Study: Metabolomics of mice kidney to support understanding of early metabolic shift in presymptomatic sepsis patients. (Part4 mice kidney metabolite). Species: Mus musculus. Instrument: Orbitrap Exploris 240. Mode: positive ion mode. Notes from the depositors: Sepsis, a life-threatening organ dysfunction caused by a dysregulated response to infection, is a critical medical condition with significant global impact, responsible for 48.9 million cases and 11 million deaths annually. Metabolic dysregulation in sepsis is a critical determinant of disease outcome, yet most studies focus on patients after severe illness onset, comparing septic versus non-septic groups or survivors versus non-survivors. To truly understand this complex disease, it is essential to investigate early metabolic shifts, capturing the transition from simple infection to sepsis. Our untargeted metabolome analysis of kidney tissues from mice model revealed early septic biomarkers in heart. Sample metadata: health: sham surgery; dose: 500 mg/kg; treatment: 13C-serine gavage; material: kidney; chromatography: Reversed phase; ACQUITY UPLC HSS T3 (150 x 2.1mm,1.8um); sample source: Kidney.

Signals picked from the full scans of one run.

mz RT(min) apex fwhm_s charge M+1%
86.096 6.77 9.7e5 3 - -
538.249 6.77 6.5e5 3 - -
604.846 6.77 5.8e5 3 - -
606.315 6.77 5.1e5 3 - -
384.190 6.77 4.8e5 2 - -
472.783 6.77 4.2e5 3 - -
783.098 6.77 4.2e5 3 - -
310.150 6.77 3.2e5 5 - -
233.102 6.77 3.1e5 5 - -
743.643 6.77 3.0e5 3 - -
315.105 6.77 3.0e5 5 - -
800.433 6.77 2.5e5 5 - -
317.126 6.77 1.8e5 3 - -
564.360 6.79 1.4e6 3 - -
530.330 6.79 8.2e5 3 - -
694.915 6.79 7.5e5 3 - -
796.769 6.79 5.7e5 3 - -
488.254 6.79 5.5e5 3 - -
413.276 6.79 5.2e5 3 - -
694.664 6.79 5.0e5 3 2 102
346.324 6.79 4.6e5 3 - -
787.430 6.79 4.6e5 4 - -
421.245 6.79 4.5e5 3 - -
723.427 6.79 4.1e5 3 - -
591.076 6.79 3.7e5 3 - -
752.149 6.79 3.1e5 3 - -
797.103 6.79 3.0e5 3 - -
783.759 6.79 2.1e5 3 - -
572.815 6.80 8.6e5 3 2 60
762.780 6.80 8.0e5 3 3 144
572.587 6.80 7.1e5 3 - -
572.337 6.80 6.9e5 2 - -
193.143 6.80 3.9e5 6 - -
565.014 6.80 3.7e5 4 3 70
691.721 6.80 3.3e5 3 3 102
589.825 6.80 3.2e5 5 2 86
752.399 6.80 3.0e5 4 - -
667.366 6.80 1.8e5 5 - -
542.786 6.81 1.5e6 3 - -
306.145 6.81 9.4e5 3 - -
423.258 6.81 6.9e5 3 - -
299.140 6.81 6.6e5 3 - -
594.314 6.81 6.1e5 3 - -
394.234 6.81 4.9e5 3 - -
521.970 6.81 4.4e5 3 - -
711.166 6.81 4.1e5 3 - -
531.808 6.81 3.6e5 3 - -
164.074 6.81 2.2e5 3 - -
199.144 6.82 6.5e5 3 - -
533.649 6.82 6.5e5 3 - -
472.765 6.82 5.8e5 3 - -
662.900 6.82 5.3e5 3 - -
813.490 6.82 4.1e5 3 - -
893.809 6.82 4.0e5 3 - -
567.313 6.82 3.8e5 3 - -
670.359 6.82 3.3e5 4 2 96
340.163 6.82 3.0e5 3 - -
839.473 6.83 1.8e6 3 2 94
249.127 6.83 1.1e6 3 - -
608.385 6.83 8.8e5 3 - -
803.444 6.83 7.1e5 3 - -
557.335 6.83 6.3e5 5 - -
610.554 6.83 4.4e5 3 - -
894.143 6.83 2.8e5 3 - -
395.226 6.83 2.4e5 9 - -
561.827 6.83 1.8e5 3 - -
125.096 6.83 1.8e5 15 - -
696.596 6.84 1.7e6 3 - -
696.997 6.84 1.4e6 3 - -
870.494 6.84 1.3e6 3 2 56
474.282 6.84 1.2e6 3 - -
696.397 6.84 1.2e6 3 1 42
870.744 6.84 1.1e6 3 - -
673.589 6.84 1.0e6 3 - -
673.791 6.84 1.0e6 3 - -
316.223 6.84 8.8e5 5 - -
580.831 6.84 8.5e5 4 - -
580.664 6.84 8.0e5 3 3 61
841.987 6.84 7.7e5 3 - -
673.992 6.84 6.9e5 3 - -
188.128 6.84 6.9e5 3 - -
697.197 6.84 6.6e5 3 - -
870.242 6.84 6.1e5 3 - -
338.205 6.84 5.7e5 3 - -
719.148 6.84 4.9e5 3 - -
498.832 6.84 4.6e5 3 - -
718.888 6.84 4.5e5 3 2 132
674.193 6.84 4.3e5 3 - -
842.237 6.84 4.1e5 3 - -
433.248 6.84 4.0e5 3 - -
580.498 6.84 4.0e5 3 - -
403.255 6.84 3.6e5 4 - -
653.385 6.84 3.4e5 3 - -
425.237 6.84 2.9e5 7 - -
153.091 6.84 2.7e5 5 - -
360.250 6.84 1.9e5 6 - -
290.150 6.85 1.7e6 3 - -
387.261 6.85 9.9e5 3 - -
792.748 6.85 7.9e5 3 3 136
302.208 6.85 6.7e5 3 - -
795.066 6.85 5.8e5 3 - -
750.070 6.85 4.8e5 3 3 78
764.400 6.85 4.0e5 3 - -
409.243 6.85 3.7e5 3 - -
795.442 6.85 3.6e5 8 - -
838.461 6.85 3.0e5 3 - -
324.190 6.85 2.9e5 3 - -
748.419 6.85 2.3e5 3 - -
724.380 6.85 2.2e5 5 - -
707.173 6.85 1.8e5 3 - -
668.113 6.86 1.5e6 3 2 48
684.386 6.86 1.2e6 3 2 59
667.862 6.86 9.6e5 3 2 132
795.317 6.86 5.8e5 3 - -
890.145 6.86 4.8e5 3 3 163
417.271 6.86 3.9e5 3 - -
559.316 6.86 3.5e5 3 - -
645.945 6.86 2.9e5 5 - -
706.727 6.86 2.9e5 3 - -
741.899 6.86 2.4e5 3 - -
172.133 6.87 1.5e6 5 - -
350.207 6.87 1.3e6 5 1 18
342.239 6.87 1.0e6 3 - -
226.141 6.87 9.2e5 4 - -
132.102 6.87 8.4e5 5 - -
656.691 6.87 8.1e5 3 3 92
683.381 6.87 8.0e5 3 2 69
320.161 6.87 7.3e5 3 - -
806.929 6.87 7.1e5 5 2 71
155.107 6.87 7.1e5 5 - -
556.321 6.87 7.0e5 2 - -
807.179 6.87 6.4e5 4 - -
372.189 6.87 6.2e5 5 - -
479.774 6.87 5.9e5 3 - -
494.296 6.87 5.4e5 3 - -
596.872 6.87 5.1e5 3 - -
741.086 6.87 4.7e5 6 3 147
645.744 6.87 4.3e5 5 - -
173.117 6.87 3.4e5 4 - -
439.253 6.87 2.1e5 5 - -
387.297 6.89 1.3e6 4 - -
585.385 6.89 8.0e5 3 - -
703.389 6.89 6.2e5 4 - -
580.556 6.89 5.6e5 3 - -
413.276 6.89 5.1e5 3 - -
580.306 6.89 5.0e5 3 - -
624.842 6.89 3.9e5 5 - -
781.103 6.89 3.9e5 3 3 143
703.191 6.89 3.5e5 4 - -
523.349 6.89 3.4e5 4 - -
643.103 6.89 3.4e5 3 - -
574.823 6.89 3.3e5 3 - -
765.759 6.89 3.2e5 3 - -
878.734 6.89 3.2e5 3 - -
721.388 6.89 3.0e5 6 - -
713.391 6.89 2.8e5 4 - -
766.426 6.89 2.6e5 3 - -
409.279 6.89 2.6e5 3 - -
641.354 6.89 2.3e5 3 - -
807.678 6.89 2.2e5 5 - -
166.086 6.89 2.2e5 3 - -
732.937 6.90 1.3e6 3 - -
200.128 6.90 1.2e6 3 - -
733.188 6.90 1.2e6 3 - -
761.089 6.90 1.1e6 3 3 104
521.289 6.90 1.1e6 3 - -
571.319 6.90 1.1e6 3 2 42
763.441 6.90 1.0e6 3 - -
389.219 6.90 8.5e5 3 - -
695.371 6.90 8.0e5 3 3 110
732.687 6.90 8.0e5 3 - -
571.068 6.90 7.5e5 3 2 109
373.245 6.90 7.1e5 5 - -
359.229 6.90 6.8e5 6 - -
762.943 6.90 6.0e5 5 - -
707.424 6.90 5.8e5 3 - -
809.417 6.90 5.6e5 4 - -
411.201 6.90 5.3e5 4 - -
847.692 6.90 5.2e5 3 2 102
678.557 6.90 5.1e5 4 - -
216.123 6.90 4.3e5 3 - -
782.424 6.90 3.6e5 3 - -
678.356 6.90 3.3e5 4 - -
678.756 6.90 3.1e5 4 - -
364.223 6.90 3.1e5 3 - -
809.751 6.90 3.0e5 3 - -
95.085 6.90 2.9e5 7 - -
763.637 6.90 2.6e5 3 - -
211.133 6.90 2.3e5 5 - -
267.132 6.91 1.6e6 3 - -
590.631 6.91 6.3e5 3 - -
563.317 6.91 6.1e5 3 2 53
407.229 6.91 4.8e5 5 - -
847.441 6.91 3.6e5 3 2 143
581.330 6.91 3.1e5 6 - -
853.442 6.91 1.8e5 4 - -
530.355 6.92 1.0e6 3 - -
836.427 6.92 8.6e5 3 3 138
331.163 6.92 8.5e5 5 - -
415.304 6.92 6.6e5 3 - -
456.282 6.92 6.2e5 3 - -
624.752 6.92 5.7e5 3 - -
72.081 6.92 5.3e5 3 - -
173.081 6.92 5.1e5 2 - -
472.256 6.92 4.9e5 4 - -
213.160 6.92 4.7e5 4 - -
631.338 6.92 4.2e5 3 - -
780.435 6.92 3.3e5 7 - -
185.165 6.92 2.8e5 3 - -
802.423 6.92 2.8e5 5 - -
650.349 6.93 1.5e6 2 - -
628.367 6.93 1.4e6 3 - -
686.722 6.93 1.0e6 3 3 108
831.462 6.93 8.6e5 3 3 112
783.964 6.93 6.0e5 3 - -
468.743 6.93 5.5e5 3 2 62
624.350 6.93 5.5e5 3 - -
624.098 6.93 5.0e5 3 - -
619.327 6.93 4.8e5 2 - -
753.909 6.93 4.7e5 5 2 60
283.142 6.93 4.5e5 3 - -
784.213 6.93 4.2e5 3 - -
874.470 6.93 3.9e5 6 - -
656.355 6.93 3.8e5 3 - -
792.083 6.93 3.6e5 3 - -
589.068 6.93 3.5e5 3 - -
758.396 6.93 2.9e5 3 - -
374.229 6.93 2.6e5 5 - -
276.181 6.94 9.8e5 3 - -
639.363 6.94 9.8e5 3 3 98
537.292 6.94 6.5e5 3 - -
578.376 6.94 5.4e5 3 - -
766.925 6.94 5.2e5 3 2 97
842.435 6.94 3.6e5 3 1 48
360.213 6.94 3.4e5 3 - -
751.393 6.94 2.6e5 3 - -
662.857 6.95 9.8e5 3 2 82
435.260 6.95 6.6e5 3 - -
343.165 6.95 5.7e5 3 - -
740.412 6.95 5.6e5 3 3 144
613.742 6.95 5.1e5 3 - -
770.925 6.95 4.9e5 3 - -
767.175 6.95 4.7e5 3 - -
294.179 6.95 4.3e5 3 - -
498.804 6.95 4.3e5 5 - -
613.943 6.95 4.3e5 3 - -
841.435 6.95 3.8e5 3 - -
227.175 6.95 3.6e5 3 - -
109.101 6.95 3.1e5 10 - -
780.680 6.95 2.8e5 4 - -
734.756 6.95 2.8e5 3 - -
742.417 6.95 2.6e5 6 - -
754.159 6.95 2.3e5 9 - -
394.234 6.96 3.3e5 3 - -
741.412 6.96 3.1e5 4 - -
115.075 6.96 2.5e5 3 - -
301.152 6.97 1.3e6 4 - -
719.426 6.97 1.1e6 3 2 87
437.274 6.97 7.0e5 3 - -
180.102 6.97 6.2e5 3 - -
435.207 6.97 5.0e5 3 - -
380.218 6.97 4.9e5 3 - -
734.911 6.97 4.2e5 5 2 87
933.405 6.97 3.6e5 5 - -
453.344 6.97 3.3e5 3 - -
589.983 6.97 3.2e5 3 3 94
346.234 6.98 6.2e5 3 - -
401.262 6.98 5.0e5 3 - -
933.525 6.98 4.3e5 3 - -
771.155 6.98 3.2e5 3 - -
771.408 6.98 3.1e5 3 - -
933.228 6.98 3.0e5 3 - -
764.407 6.98 2.4e5 7 - -
500.262 6.98 2.3e5 3 - -
368.216 6.98 1.9e5 6 - -
763.557 7.00 1.7e6 3 - -
827.102 7.00 1.6e6 3 - -
901.928 7.00 1.4e6 3 - -
826.687 7.00 1.3e6 3 3 125
763.172 7.00 1.3e6 3 1 14
763.634 7.00 1.3e6 3 - -
902.111 7.00 1.1e6 3 - -
320.207 7.00 1.1e6 3 - -
827.185 7.00 9.7e5 3 - -
901.747 7.00 8.9e5 3 - -
708.874 7.00 8.6e5 3 - -
826.604 7.00 8.5e5 3 - -
827.269 7.00 8.0e5 2 - -
763.711 7.00 7.3e5 3 - -
618.098 7.00 6.7e5 3 2 108
763.096 7.00 6.7e5 3 - -
537.839 7.00 6.4e5 3 - -
763.786 7.00 5.6e5 3 - -
610.939 7.00 4.8e5 3 - -
572.999 7.00 4.8e5 3 - -
332.218 7.00 4.7e5 2 - -
828.517 7.00 4.7e5 3 - -
780.028 7.00 3.8e5 4 - -
779.828 7.00 3.6e5 3 - -
780.230 7.00 3.4e5 3 - -
650.024 7.00 3.2e5 3 - -
767.628 7.00 3.1e5 3 - -
933.345 7.00 3.1e5 3 - -
826.436 7.00 2.7e5 6 - -
767.321 7.00 2.1e5 3 - -
132.102 7.00 2.1e5 7 - -
366.237 7.01 1.4e6 3 - -
902.019 7.01 1.2e6 3 - -
618.349 7.01 1.2e6 3 - -
901.837 7.01 1.0e6 3 - -
902.202 7.01 9.2e5 3 - -
761.024 7.01 9.0e5 3 - -
708.803 7.01 8.2e5 3 - -
760.623 7.01 8.0e5 3 - -
352.166 7.01 7.6e5 3 - -
902.294 7.01 7.4e5 3 - -
761.223 7.01 6.8e5 3 - -
174.112 7.01 6.4e5 3 - -
709.017 7.01 6.3e5 4 - -
76.039 7.01 6.2e5 3 - -
196.094 7.01 6.0e5 3 - -
708.732 7.01 5.7e5 3 - -
823.797 7.01 5.5e5 3 3 131
324.190 7.01 5.4e5 3 - -
902.383 7.01 5.3e5 3 - -
302.207 7.01 4.5e5 3 - -
765.094 7.01 4.2e5 3 - -
950.777 7.01 4.1e5 3 - -
765.015 7.01 3.4e5 5 - -
825.448 7.01 2.8e5 4 - -
828.685 7.01 2.7e5 3 - -
831.682 7.01 2.1e5 3 - -
627.551 7.02 1.4e6 3 - -
760.824 7.02 9.7e5 3 - -
423.275 7.02 7.7e5 3 - -
627.752 7.02 7.5e5 3 - -
113.060 7.02 6.3e5 4 - -
522.792 7.02 6.3e5 3 2 40
340.163 7.02 6.3e5 3 - -
522.960 7.02 5.5e5 3 - -
789.429 7.02 3.7e5 9 - -
317.125 7.02 3.6e5 5 - -
197.078 7.02 3.5e5 3 - -
522.625 7.02 3.3e5 3 - -
727.747 7.02 3.2e5 3 - -
797.415 7.02 2.4e5 3 - -
783.435 7.03 1.6e6 3 2 148
625.896 7.03 1.6e6 2 2 63
626.949 7.03 1.2e6 3 1 43
585.373 7.03 1.1e6 3 - -
778.433 7.03 7.4e5 3 3 108
407.229 7.03 4.7e5 3 - -
789.681 7.03 2.3e5 3 - -
738.378 7.03 2.1e5 3 - -
625.857 7.03 2.0e5 3 - -
104.963 7.03 1.9e5 9 - -
629.953 7.04 1.8e6 3 - -
630.153 7.04 1.6e6 3 - -
786.939 7.04 1.3e6 3 2 127
630.354 7.04 1.1e6 3 - -
299.140 7.04 1.1e6 3 - -
662.823 7.04 8.6e5 3 2 64
445.288 7.04 7.7e5 3 - -
629.752 7.04 7.2e5 3 1 52
525.128 7.04 5.1e5 3 - -
364.223 7.04 4.3e5 6 - -
441.308 7.04 3.9e5 3 - -
762.738 7.04 3.7e5 3 - -
398.208 7.04 3.4e5 3 - -
636.342 7.04 3.0e5 3 - -
524.961 7.04 2.5e5 3 - -
386.205 7.04 2.4e5 5 - -
377.229 7.04 2.1e5 3 - -
463.289 7.04 2.0e5 3 - -
787.189 7.05 1.7e6 3 2 76
203.121 7.05 1.2e6 3 - -
187.090 7.05 1.1e6 3 - -
342.239 7.05 8.0e5 3 - -
111.117 7.05 6.9e5 3 - -
630.555 7.05 5.6e5 3 - -
665.695 7.05 5.6e5 3 3 92
525.295 7.05 4.3e5 3 - -
69.070 7.05 4.3e5 3 - -
790.449 7.05 3.6e5 3 - -
822.258 7.05 2.0e5 3 - -
467.302 7.06 8.5e5 3 - -
741.413 7.06 7.0e5 3 - -
741.662 7.06 5.5e5 3 - -
378.239 7.06 3.0e5 3 - -
141.091 7.06 2.4e5 5 - -
229.143 7.06 2.2e5 3 - -
819.856 7.07 1.6e6 3 - -
682.881 7.07 9.8e5 3 3 191
325.222 7.07 5.2e5 5 - -
486.272 7.07 2.7e5 3 - -
676.880 7.07 2.3e5 3 - -
720.899 7.08 1.7e6 3 1 34
819.455 7.08 1.7e6 3 1 69
506.830 7.08 1.4e6 3 - -
376.225 7.08 1.1e6 6 - -
